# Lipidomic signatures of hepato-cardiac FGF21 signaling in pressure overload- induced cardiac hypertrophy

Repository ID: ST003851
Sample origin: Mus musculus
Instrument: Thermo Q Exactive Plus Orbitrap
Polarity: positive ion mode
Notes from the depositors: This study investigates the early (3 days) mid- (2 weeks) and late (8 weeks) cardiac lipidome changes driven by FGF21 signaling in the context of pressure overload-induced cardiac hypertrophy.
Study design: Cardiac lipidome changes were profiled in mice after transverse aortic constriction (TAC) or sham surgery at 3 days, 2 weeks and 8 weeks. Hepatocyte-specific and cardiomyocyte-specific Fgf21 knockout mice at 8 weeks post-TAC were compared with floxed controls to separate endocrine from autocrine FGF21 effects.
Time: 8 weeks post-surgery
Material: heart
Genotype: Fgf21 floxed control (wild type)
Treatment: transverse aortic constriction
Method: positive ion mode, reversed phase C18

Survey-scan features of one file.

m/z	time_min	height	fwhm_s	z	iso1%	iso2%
188.165	13.46	5.2e5	15	-	-	-
983.876	13.52	1.1e6	35	-	-	-
275.175	13.52	6.9e5	46	-	-	-
1098.977	13.52	6.1e5	18	-	-	-
256.166	13.52	5.3e5	27	-	-	-
253.222	13.65	5.7e5	31	-	-	-
162.113	13.67	1.2e6	35	-	-	-
183.157	13.71	5.5e5	13	-	-	-
256.191	13.73	5.7e5	15	-	-	-
284.197	13.73	5.1e5	18	-	-	-
152.144	13.77	6.6e5	379	-	-	-
236.140	13.80	6.1e5	18	-	-	-
664.625	13.83	6.7e5	24	-	-	-
638.609	13.86	1.1e6	49	-	-	-
252.179	13.86	6.4e5	51	-	-	-
722.528	13.89	8.1e5	46	-	-	-
187.123	13.89	6.0e5	193	-	-	-
335.244	13.92	5.6e5	27	-	-	-
663.455	13.95	9.2e5	47	-	-	-
255.181	13.95	6.2e5	22	-	-	-
280.238	13.95	5.1e5	11	-	-	-
155.154	14.01	5.5e5	11	-	-	-
162.112	14.07	1.3e6	27	-	-	-
193.161	14.10	6.4e5	23	-	-	-
242.150	14.10	5.8e5	24	-	-	-
297.229	14.13	5.8e5	14	-	-	-
171.157	14.13	5.5e5	18	-	-	-
173.129	14.16	7.5e5	335	-	-	-
283.238	14.16	7.5e5	62	-	-	-
275.175	14.16	6.3e5	27	-	-	-
262.203	14.16	5.9e5	72	-	-	-
310.224	14.16	5.9e5	11	-	-	-
253.210	14.19	8.3e5	201	-	-	-
200.184	14.19	8.3e5	288	-	-	-
209.176	14.19	7.2e5	368	-	-	-
171.113	14.19	6.4e5	47	-	-	-
228.134	14.19	6.3e5	53	-	-	-
250.155	14.22	8.5e5	214	-	-	-
283.202	14.22	8.4e5	110	-	-	-
269.197	14.22	7.6e5	370	-	-	-
262.155	14.22	7.5e5	71	-	-	-
223.155	14.22	7.2e5	36	-	-	-
163.087	14.22	6.7e5	36	-	-	-
571.415	14.22	6.6e5	27	-	-	-
238.199	14.22	6.5e5	18	-	-	-
221.201	14.22	5.9e5	23	-	-	-
284.197	14.22	5.5e5	13	-	-	-
749.546	14.25	7.7e5	91	-	-	-
573.441	14.25	7.1e5	36	-	-	-
185.201	14.25	6.8e5	45	-	-	-
256.166	14.25	6.3e5	22	-	-	-
162.112	14.31	1.2e6	34	-	-	-
162.091	14.31	7.0e5	62	-	-	-
170.137	14.31	6.7e5	102	-	-	-
285.181	14.40	6.7e5	74	-	-	-
159.113	14.40	6.1e5	34	-	-	-
183.157	14.40	5.9e5	20	-	-	-
193.097	14.43	7.2e5	98	-	-	-
245.194	14.43	6.6e5	71	-	-	-
300.207	14.46	7.5e5	372	-	-	-
236.212	14.46	7.0e5	49	-	-	-
157.097	14.46	5.4e5	13	-	-	-
281.222	14.49	7.0e5	256	-	-	-
173.108	14.52	7.1e5	52	-	-	-
228.179	14.58	8.6e5	269	-	-	-
224.187	14.58	8.3e5	45	-	-	-
187.123	14.58	8.1e5	29	-	-	-
272.176	14.58	7.8e5	13	-	-	-
307.249	14.58	7.6e5	132	-	-	-
279.182	14.58	7.4e5	33	-	-	-
254.150	14.58	7.2e5	70	-	-	-
252.179	14.58	6.9e5	29	-	-	-
224.184	14.61	1.1e6	118	-	-	-
211.192	14.61	1.1e6	518	-	-	-
238.203	14.61	1.1e6	535	-	-	-
304.202	14.61	9.7e5	127	-	-	-
293.186	14.61	8.7e5	136	-	-	-
396.332	14.61	8.6e5	147	-	-	-
233.129	14.61	8.3e5	32	-	-	-
257.150	14.70	6.3e5	14	-	-	-
223.155	14.73	6.9e5	9	-	-	-
236.212	14.73	6.4e5	7	-	-	-
212.148	14.76	7.5e5	110	-	-	-
280.221	14.76	6.7e5	14	-	-	-
188.165	14.76	6.1e5	16	-	-	-
308.197	14.76	6.1e5	14	-	-	-
238.199	14.76	5.5e5	11	-	-	-
293.245	14.79	6.0e5	25	-	-	-
243.186	14.82	7.5e5	81	-	-	-
193.161	14.82	6.9e5	11	-	-	-
269.176	14.82	6.9e5	122	-	-	-
305.245	14.85	7.7e5	9	-	-	-
236.140	14.85	6.8e5	15	-	-	-
793.573	14.85	5.9e5	7	-	-	-
276.226	14.85	5.9e5	16	-	-	-
617.467	14.91	9.6e5	358	-	-	-
259.165	14.91	5.8e5	20	-	-	-
170.137	14.94	6.5e5	38	-	-	-
291.237	14.94	6.4e5	13	-	-	-
284.252	14.94	5.6e5	36	-	-	-
237.124	14.97	8.1e5	352	-	-	-
185.201	14.97	7.4e5	36	-	-	-
209.176	15.00	6.9e5	12	-	-	-
284.212	15.00	6.5e5	13	-	-	-
202.180	15.00	6.1e5	16	-	-	-
208.170	15.06	7.6e5	346	-	-	-
208.153	15.06	7.5e5	248	-	-	-
183.157	15.09	6.7e5	22	-	-	-
255.182	15.12	6.0e5	22	-	-	-
249.179	15.18	8.0e5	105	-	-	-
154.142	15.18	7.7e5	110	-	-	-
285.181	15.21	7.7e5	38	-	-	-
313.212	15.21	6.4e5	36	-	-	-
178.159	15.24	8.1e5	125	-	-	-
228.134	15.27	8.4e5	82	-	-	-
224.184	15.30	8.7e5	14	-	-	-
183.121	15.30	7.7e5	350	-	-	-
310.224	15.33	6.9e5	31	-	-	-
163.087	15.36	7.1e5	52	-	-	-
186.128	15.39	1.1e6	276	-	-	-
238.107	15.39	1.0e6	356	-	-	-
223.155	15.39	9.3e5	25	-	-	-
161.116	15.39	8.6e5	206	-	-	-
213.168	15.39	8.4e5	364	-	-	-
262.203	15.39	8.2e5	16	-	-	-
238.144	15.39	8.0e5	432	-	-	-
157.170	15.39	7.7e5	155	-	-	-
308.197	15.39	7.5e5	16	-	-	-
162.092	15.42	8.4e5	50	-	-	-
972.802	15.45	1.1e6	11	-	-	-
173.129	15.57	8.9e5	74	-	-	-
224.187	15.63	8.8e5	14	-	-	-
187.123	15.63	8.5e5	46	-	-	-
212.148	15.63	8.4e5	39	-	-	-
269.197	15.66	1.2e6	171	-	-	-
285.334	15.66	1.1e6	154	-	-	-
193.145	15.66	1.1e6	294	-	-	-
340.394	15.66	1.1e6	100	-	-	-
243.186	15.66	1.0e6	160	-	-	-
209.184	15.66	9.3e5	262	-	-	-
291.237	15.66	9.1e5	9	-	-	-
254.150	15.66	8.9e5	153	-	-	-
310.212	15.66	8.2e5	21	-	-	-
304.202	15.66	7.9e5	41	-	-	-
266.139	15.69	1.1e6	347	-	-	-
321.254	15.69	8.7e5	48	-	-	-
268.238	15.69	6.7e5	12	-	-	-
275.175	15.80	8.4e5	74	-	-	-
950.815	15.83	1.3e6	11	-	-	-
255.181	15.83	7.0e5	32	-	-	-
197.201	15.86	6.5e5	12	-	-	-
266.198	15.89	1.1e6	196	-	-	-
269.176	15.89	8.8e5	16	-	-	-
261.123	15.92	1.2e6	319	-	-	-
705.520	15.92	9.9e5	269	-	-	-
152.126	15.92	9.7e5	23	-	-	-
272.176	15.92	9.0e5	14	-	-	-
396.332	15.92	8.5e5	12	-	-	-
307.249	15.92	8.4e5	41	-	-	-
308.197	15.92	7.6e5	52	-	-	-
238.199	15.92	7.4e5	37	-	-	-
236.140	16.13	6.3e5	21	-	-	-
749.546	16.16	9.7e5	256	-	-	-
178.108	16.16	8.1e5	165	-	-	-
284.252	16.16	7.6e5	34	-	-	-
242.150	16.16	7.0e5	48	-	-	-
291.170	16.16	6.4e5	12	-	-	-
880.621	16.19	1.1e6	355	-	-	-
573.441	16.19	9.7e5	123	-	-	-
313.212	16.19	8.1e5	84	-	-	-
157.170	16.19	7.8e5	71	-	-	-
168.121	16.19	6.8e5	16	-	-	-
280.221	16.19	6.5e5	18	-	-	-
262.203	16.22	8.2e5	30	-	-	-
284.212	16.22	7.3e5	55	-	-	-
228.134	16.25	7.1e5	62	-	-	-
272.176	16.28	7.3e5	12	-	-	-
270.181	16.31	6.2e5	14	-	-	-
163.087	16.34	7.6e5	39	-	-	-
185.201	16.37	6.4e5	20	-	-	-
209.176	16.43	7.4e5	39	-	-	-
171.113	16.43	6.6e5	11	-	-	-
310.224	16.46	9.1e5	46	-	-	-
211.155	16.46	6.8e5	18	-	-	-
224.187	16.58	6.0e5	20	-	-	-
160.097	16.60	7.5e5	25	-	-	-
236.195	16.60	7.1e5	14	-	-	-
193.161	16.60	6.1e5	16	-	-	-
224.184	16.64	1.0e6	160	-	-	-
214.119	16.64	7.8e5	23	-	-	-
223.155	16.64	7.7e5	107	-	-	-
197.201	16.64	7.1e5	39	-	-	-
269.149	16.64	6.0e5	12	-	-	-
193.153	16.64	5.8e5	23	-	-	-
291.237	16.67	6.6e5	18	-	-	-
280.221	16.67	6.3e5	25	-	-	-
233.129	16.69	6.3e5	18	-	-	-
189.102	16.78	6.8e5	34	-	-	-
263.139	16.78	6.6e5	16	-	-	-
221.201	16.78	6.1e5	25	-	-	-
152.144	16.81	7.9e5	46	-	-	-
265.166	16.81	6.1e5	12	-	-	-
263.195	16.84	6.4e5	26	-	-	-
396.332	16.87	6.7e5	23	-	-	-
280.238	16.87	6.6e5	14	-	-	-
187.123	16.90	8.2e5	177	-	-	-
272.212	16.93	6.3e5	16	-	-	-
209.176	16.96	7.4e5	64	-	-	-
236.195	16.99	7.3e5	9	-	-	-
159.113	16.99	6.0e5	32	-	-	-
183.157	17.02	6.7e5	53	-	-	-
299.196	17.02	6.5e5	25	-	-	-
256.166	17.08	6.5e5	41	-	-	-
268.238	17.11	6.8e5	25	-	-	-
529.368	17.11	6.0e5	18	-	-	-
285.334	17.14	7.5e5	18	-	-	-
238.199	17.14	6.8e5	43	-	-	-
348.295	17.17	6.5e5	14	-	-	-
248.187	17.17	6.4e5	11	-	-	-
257.150	17.20	7.3e5	44	-	-	-
265.166	17.20	6.8e5	37	-	-	-
157.097	17.20	6.7e5	46	-	-	-
291.237	17.26	6.5e5	41	-	-	-
205.161	17.26	6.4e5	16	-	-	-
209.184	17.29	8.2e5	43	-	-	-
270.196	17.35	6.6e5	16	-	-	-
333.284	17.35	6.1e5	14	-	-	-
233.129	17.38	7.0e5	28	-	-	-
315.254	17.38	6.4e5	21	-	-	-
221.201	17.41	6.9e5	25	-	-	-
348.295	17.41	6.7e5	23	-	-	-
793.572	17.44	7.3e5	16	-	-	-
270.181	17.44	7.1e5	27	-	-	-
168.121	17.44	6.8e5	23	-	-	-
171.157	17.44	6.4e5	7	-	-	-
155.154	17.46	7.3e5	82	-	-	-
305.245	17.46	7.0e5	30	-	-	-
159.121	17.46	6.2e5	14	-	-	-
238.199	17.46	6.2e5	14	-	-	-
310.212	17.52	6.8e5	13	-	-	-
308.197	17.58	7.3e5	34	-	-	-
264.215	17.58	6.9e5	18	-	-	-
305.222	17.61	6.4e5	9	-	-	-
482.405	17.61	6.4e5	16	-	-	-
157.097	17.67	6.6e5	12	-	-	-
396.332	17.73	7.2e5	23	-	-	-
307.201	17.79	9.7e5	356	-	-	-
228.134	17.79	8.6e5	69	-	-	-
168.102	17.82	1.3e6	351	-	-	-
193.097	17.82	9.4e5	204	-	-	-
236.140	17.82	7.4e5	76	-	-	-
183.157	17.82	6.2e5	11	-	-	-
185.173	17.85	9.9e5	375	-	-	-
262.203	17.85	6.9e5	25	-	-	-
254.150	17.85	6.1e5	19	-	-	-
238.180	17.88	7.9e5	14	-	-	-
284.212	17.88	7.2e5	57	-	-	-
284.197	17.88	6.9e5	30	-	-	-
224.187	17.88	6.2e5	27	-	-	-
159.113	17.91	6.3e5	23	-	-	-
242.150	17.94	8.4e5	80	-	-	-
270.181	17.94	6.4e5	14	-	-	-
297.229	18.05	7.5e5	26	-	-	-
305.245	18.08	7.0e5	18	-	-	-
210.124	18.08	6.0e5	16	-	-	-
265.166	18.14	6.3e5	50	-	-	-
256.165	18.14	5.9e5	11	-	-	-
209.184	18.20	8.2e5	20	-	-	-
159.121	18.20	6.6e5	26	-	-	-
333.284	18.23	6.4e5	7	-	-	-
183.157	18.23	6.2e5	27	-	-	-
223.155	18.26	7.3e5	34	-	-	-
661.493	18.29	1.0e6	357	-	-	-
178.159	18.29	9.7e5	192	-	-	-
157.170	18.32	6.5e5	9	-	-	-
155.154	18.35	8.5e5	64	-	-	-
163.087	18.35	8.1e5	98	-	-	-
295.249	18.35	6.8e5	53	-	-	-
271.202	18.38	1.2e6	358	-	-	-
213.168	18.38	9.1e5	190	-	-	-
291.237	18.41	9.2e5	66	-	-	-
305.245	18.41	8.3e5	32	-	-	-
188.165	18.41	8.0e5	46	-	-	-
236.140	18.41	8.0e5	27	-	-	-
291.170	18.41	6.5e5	12	-	-	-
558.402	18.44	7.8e5	28	-	-	-
793.572	18.44	7.8e5	28	-	-	-
529.368	18.44	7.5e5	50	-	-	-
152.144	18.47	7.6e5	69	-	-	-
307.249	18.50	8.0e5	44	-	-	-
280.221	18.53	8.0e5	105	-	-	-
571.415	18.56	1.1e6	186	-	-	-
176.071	18.56	1.1e6	357	-	-	-
170.137	18.56	9.5e5	179	-	-	-
299.196	18.56	6.3e5	19	-	-	-
208.170	18.59	9.2e5	193	-	-	-
221.201	18.59	6.4e5	16	-	-	-
162.091	18.62	1.1e6	200	-	-	-
333.284	18.65	8.3e5	28	-	-	-
348.295	18.65	7.8e5	64	-	-	-
321.254	18.67	9.7e5	153	-	-	-
283.202	18.67	9.6e5	260	-	-	-
284.197	18.67	7.0e5	37	-	-	-
320.281	18.76	1.2e6	292	-	-	-
253.210	18.76	1.0e6	209	-	-	-
235.189	18.76	8.2e5	99	-	-	-
183.121	18.80	9.1e5	190	-	-	-
284.252	18.80	9.0e5	124	-	-	-
233.129	18.80	7.9e5	55	-	-	-
396.332	18.80	7.9e5	53	-	-	-
305.222	18.80	7.1e5	25	-	-	-
189.102	18.82	7.1e5	14	-	-	-
242.211	18.85	1.2e6	371	-	-	-
237.124	18.85	1.0e6	211	-	-	-
214.119	18.85	9.5e5	117	-	-	-
283.238	18.85	9.2e5	256	-	-	-
202.108	18.85	8.7e5	76	-	-	-
251.139	18.88	1.1e6	316	-	-	-
245.194	18.88	9.8e5	258	-	-	-
228.150	18.88	8.9e5	208	-	-	-
169.097	18.91	1.2e6	356	-	-	-
240.215	18.91	1.0e6	358	-	-	-
573.441	18.91	9.5e5	119	-	-	-
346.296	18.94	1.2e6	177	-	-	-
271.165	18.94	1.2e6	343	-	-	-
294.181	18.94	1.1e6	331	-	-	-
220.153	18.94	1.1e6	351	-	-	-
220.133	18.94	1.1e6	349	-	-	-
293.186	18.94	1.0e6	209	-	-	-
304.202	18.94	8.8e5	122	-	-	-
291.207	18.97	1.3e6	164	-	-	-
293.197	18.97	1.2e6	263	-	-	-
321.229	18.97	9.5e5	19	-	-	-
310.212	18.97	9.5e5	42	-	-	-
198.124	19.00	1.2e6	17	-	-	-
275.175	19.00	1.2e6	115	-	-	-
280.165	19.00	1.2e6	257	-	-	-
279.181	19.00	1.1e6	206	-	-	-
159.113	19.00	1.0e6	10	-	-	-
323.244	19.00	9.8e5	14	-	-	-
319.260	19.02	1.3e6	261	-	-	-
315.254	19.02	1.1e6	19	-	-	-
171.113	19.02	1.1e6	26	-	-	-
322.260	19.02	1.0e6	12	-	-	-
187.127	19.17	7.9e5	24	-	-	-
248.187	19.41	3.7e5	21	-	-	-
170.137	19.44	4.2e5	13	-	-	-
293.186	19.47	4.1e5	20	-	-	-
228.150	19.47	4.0e5	19	-	-	-
189.102	19.57	4.3e5	17	-	-	-
216.171	19.72	3.2e5	13	-	-	-
